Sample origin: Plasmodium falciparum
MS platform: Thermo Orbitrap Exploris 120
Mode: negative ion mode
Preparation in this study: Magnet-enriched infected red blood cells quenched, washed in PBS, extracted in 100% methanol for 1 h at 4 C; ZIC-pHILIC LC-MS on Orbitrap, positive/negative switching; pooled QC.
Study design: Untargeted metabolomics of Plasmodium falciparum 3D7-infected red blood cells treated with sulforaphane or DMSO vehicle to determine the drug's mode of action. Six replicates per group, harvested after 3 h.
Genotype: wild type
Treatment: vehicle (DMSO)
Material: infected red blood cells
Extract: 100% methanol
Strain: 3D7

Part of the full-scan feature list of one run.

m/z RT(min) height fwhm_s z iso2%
94.981 9.17 1.5e6 4 - -
514.324 9.20 3.3e7 31 1 4
741.496 9.20 2.0e6 28 1 -
166.054 9.26 1.7e6 15 - -
225.099 9.31 7.3e5 18 1 -
89.024 9.34 2.0e6 12 - -
94.981 9.34 1.7e6 11 - -
116.929 9.40 9.9e5 4 - -
166.054 9.43 1.7e6 10 1 -
116.929 9.48 1.9e6 4 - -
194.906 9.48 7.0e5 4 - -
451.329 9.52 5.5e6 101 - -
513.330 9.52 1.8e6 62 - -
166.054 9.60 1.5e6 10 - -
452.332 9.60 1.4e6 61 - -
487.306 9.62 3.8e6 49 1 30
116.072 9.62 2.7e6 13 1 -
730.524 9.63 1.5e6 51 1 -
757.552 9.65 8.9e5 52 - -
290.088 9.68 1.0e6 19 1 -
177.040 9.78 3.4e6 21 1 -
629.377 9.78 1.3e6 22 1 7
729.521 9.80 3.4e6 56 - -
743.537 9.80 2.2e6 54 1 -
245.043 9.83 1.3e6 16 1 -
114.056 9.83 1.2e6 14 1 -
116.929 9.89 9.9e5 10 - -
305.045 9.92 1.5e6 38 1 -
287.052 9.92 1.3e6 16 - -
179.056 10.03 2.2e6 6 - -
383.114 10.03 1.4e6 15 1 5
325.115 10.04 1.4e6 14 1 -
135.030 10.07 2.9e6 18 1 1
166.054 10.07 1.2e6 5 - -
94.981 10.12 2.3e6 51 - -
180.067 10.12 2.2e6 14 1 -
179.056 10.18 4.1e6 14 1 1
569.265 10.18 2.3e6 11 1 -
116.929 10.19 1.1e6 5 - -
246.062 10.24 4.4e6 15 1 -
346.056 10.30 6.3e6 14 1 1
1009.165 10.33 7.4e5 12 1 11
194.906 10.38 1.9e6 4 - -
116.929 10.38 1.2e6 4 - -
569.265 10.38 1.1e6 4 1 -
445.981 10.38 7.4e5 4 1 -
662.102 10.41 2.1e7 16 1 6
540.054 10.41 7.0e6 16 1 4
993.657 10.41 2.1e6 13 2 -
91.022 10.41 1.4e6 119 - -
73.568 10.41 1.0e6 13 - -
121.041 10.42 1.5e6 23 1 -
231.099 10.56 2.8e6 12 1 1
471.105 10.59 2.5e6 12 1 2
412.032 10.61 8.6e5 13 1 -
116.929 10.64 1.4e6 16 - -
514.325 10.65 5.1e6 18 1 4
245.078 10.65 1.1e6 14 1 -
663.086 10.65 1.1e6 12 - -
166.054 10.65 9.5e5 29 - -
569.265 10.67 1.4e6 18 1 -
487.306 10.68 2.3e6 16 1 36
165.019 10.68 1.6e6 69 - -
195.051 10.74 1.5e7 15 1 1
275.089 10.76 2.2e6 12 1 2
165.040 10.76 8.8e5 19 1 -
94.981 10.77 2.7e6 36 - -
473.279 10.77 1.0e6 15 - -
217.048 10.77 7.3e5 12 1 31
181.072 10.79 9.8e6 14 1 1
371.137 10.79 4.1e6 11 1 3
459.263 10.79 1.5e6 13 1 4
385.116 10.79 1.3e6 11 1 -
370.140 10.79 9.4e5 12 - -
194.906 10.80 1.2e6 5 - -
280.997 10.80 1.1e6 4 - -
406.002 10.80 8.3e5 5 1 -
249.055 10.80 7.7e5 12 1 -
328.058 10.85 9.9e5 16 - -
307.080 10.88 8.7e6 16 - -
308.072 10.88 3.3e6 16 1 -
613.160 10.89 6.3e6 10 1 7
635.143 10.89 1.4e6 12 - -
305.045 10.89 7.1e5 13 1 -
231.062 10.91 2.6e6 12 1 -
306.076 10.92 7.9e7 16 - -
308.081 10.92 8.3e5 15 - -
272.089 10.92 8.1e5 16 1 -
261.073 10.99 1.7e7 10 1 1
96.970 10.99 2.2e6 4 - -
796.227 10.99 7.4e5 6 1 9
489.143 11.02 1.1e6 8 1 4
168.043 11.06 7.1e5 4 - -
244.059 11.08 3.5e6 12 1 3
118.051 11.08 1.3e6 13 1 -
182.059 11.09 2.3e6 12 1 5
132.868 11.09 9.8e5 5 - -
96.970 11.11 8.9e6 5 - -
134.895 11.11 2.2e6 4 - -
78.959 11.11 1.1e6 13 - -
